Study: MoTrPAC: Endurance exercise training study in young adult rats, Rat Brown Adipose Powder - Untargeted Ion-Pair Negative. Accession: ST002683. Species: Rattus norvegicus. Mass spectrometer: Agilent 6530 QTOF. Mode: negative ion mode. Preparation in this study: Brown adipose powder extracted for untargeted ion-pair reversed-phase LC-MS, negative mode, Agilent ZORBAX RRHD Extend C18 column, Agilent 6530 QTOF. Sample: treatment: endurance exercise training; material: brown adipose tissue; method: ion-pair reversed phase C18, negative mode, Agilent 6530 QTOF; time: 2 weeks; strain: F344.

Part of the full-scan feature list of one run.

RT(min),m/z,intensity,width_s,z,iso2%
5.35,913.096,3.7e3,7,1,-
5.35,497.982,2.7e3,27,-,-
5.35,566.961,2.4e3,11,1,-
5.37,491.964,2.9e3,48,-,-
5.39,447.922,6.5e3,40,-,-
5.39,367.916,3.7e3,53,-,-
5.39,289.883,2.7e3,51,-,-
5.39,531.922,2.4e3,49,-,-
5.40,779.120,5.9e3,7,-,-
5.40,449.919,3.3e3,24,-,-
5.40,497.065,3.1e3,6,-,-
5.40,445.992,3.0e3,5,-,-
5.42,432.984,6.8e3,6,-,-
5.42,415.063,5.8e3,6,1,-
5.42,667.125,4.1e3,4,-,-
5.42,491.049,3.6e3,6,-,-
5.42,462.925,3.2e3,46,-,-
5.42,472.978,2.7e3,5,-,-
5.42,681.206,2.5e3,8,-,-
5.42,513.032,2.5e3,5,-,-
5.45,189.957,5.0e3,53,-,-
5.45,293.018,3.6e3,9,-,-
5.45,332.974,2.7e3,6,-,-
5.45,423.929,2.4e3,17,-,-
5.47,195.052,5.7e3,6,-,-
5.47,250.973,3.5e3,8,-,-
5.47,293.047,2.8e3,4,-,-
5.47,353.067,2.7e3,4,-,-
5.47,323.979,2.4e3,4,-,-
5.47,329.966,2.4e3,10,-,-
5.49,135.030,8.9e3,7,-,-
5.49,241.012,4.4e3,6,-,-
5.49,247.964,3.3e3,8,-,-
5.49,405.954,2.4e3,5,-,-
5.49,369.035,2.2e3,4,-,-
5.49,353.963,2.2e3,34,-,-
5.50,249.978,8.7e3,54,-,-
5.52,263.994,2.6e3,49,-,-
5.55,841.246,1.2e4,10,1,-
5.55,437.043,3.3e3,8,-,-
5.57,544.147,6.3e3,8,1,-
5.57,546.161,4.4e3,6,-,-
5.57,412.955,3.5e3,6,-,-
5.57,541.117,2.7e3,4,-,-
5.57,241.083,2.5e3,5,-,-
5.57,461.988,2.5e3,5,-,-
5.59,599.995,1.1e4,4,1,-
5.59,445.992,9.7e3,6,-,-
5.59,388.979,9.7e3,6,1,48
5.59,371.007,7.8e3,5,-,-
5.59,645.053,6.8e3,5,1,-
5.59,385.971,6.0e3,6,-,-
5.59,403.982,5.5e3,5,-,-
5.59,386.979,4.9e3,5,-,-
5.59,102.976,4.8e3,8,-,-
5.59,467.974,4.7e3,6,-,-
5.59,621.977,4.4e3,6,1,-
5.59,453.010,4.0e3,7,-,-
5.59,603.004,3.6e3,4,-,-
5.59,1115.290,3.6e3,6,1,-
5.59,578.187,3.6e3,8,1,-
5.59,362.292,3.5e3,5,-,-
5.59,865.092,3.4e3,4,-,-
5.59,818.191,3.3e3,5,-,-
5.59,832.208,3.2e3,5,-,-
5.59,859.076,3.1e3,4,-,-
5.59,668.989,3.0e3,6,-,-
5.59,651.068,2.7e3,6,-,-
5.59,543.960,2.7e3,7,-,-
5.59,470.982,2.5e3,6,-,-
5.59,414.037,2.5e3,4,-,-
5.59,585.948,2.5e3,11,-,-
5.59,405.976,2.4e3,6,-,-
5.59,667.035,2.4e3,4,-,-
5.59,549.974,2.4e3,4,-,-
5.59,443.890,2.3e3,7,-,-
5.59,503.946,2.2e3,25,-,-
5.60,560.178,1.0e4,7,1,-
5.60,558.163,6.1e3,7,1,-
5.60,433.177,5.1e3,5,-,-
5.60,504.935,3.6e3,32,-,-
5.60,391.167,2.6e3,4,-,-
5.60,513.031,2.3e3,4,-,-
5.62,576.173,5.3e3,7,1,-
5.62,422.932,4.9e3,42,-,-
5.64,485.032,3.1e3,5,-,-
5.64,201.958,2.9e3,9,-,-
5.64,292.993,2.2e3,49,-,-
5.64,363.920,2.2e3,29,-,-
5.65,232.976,5.3e3,12,-,-
5.65,374.993,2.8e3,16,-,-
5.67,263.938,2.6e3,13,-,-
5.69,132.924,9.2e3,16,-,-
5.69,303.953,8.5e3,9,1,-
5.69,100.934,4.7e3,11,-,-
5.69,342.924,3.8e3,6,-,-
5.69,317.969,3.7e3,11,-,-
5.69,288.951,3.3e3,10,-,-
5.69,330.999,3.3e3,10,-,-
5.69,370.954,2.9e3,12,-,-
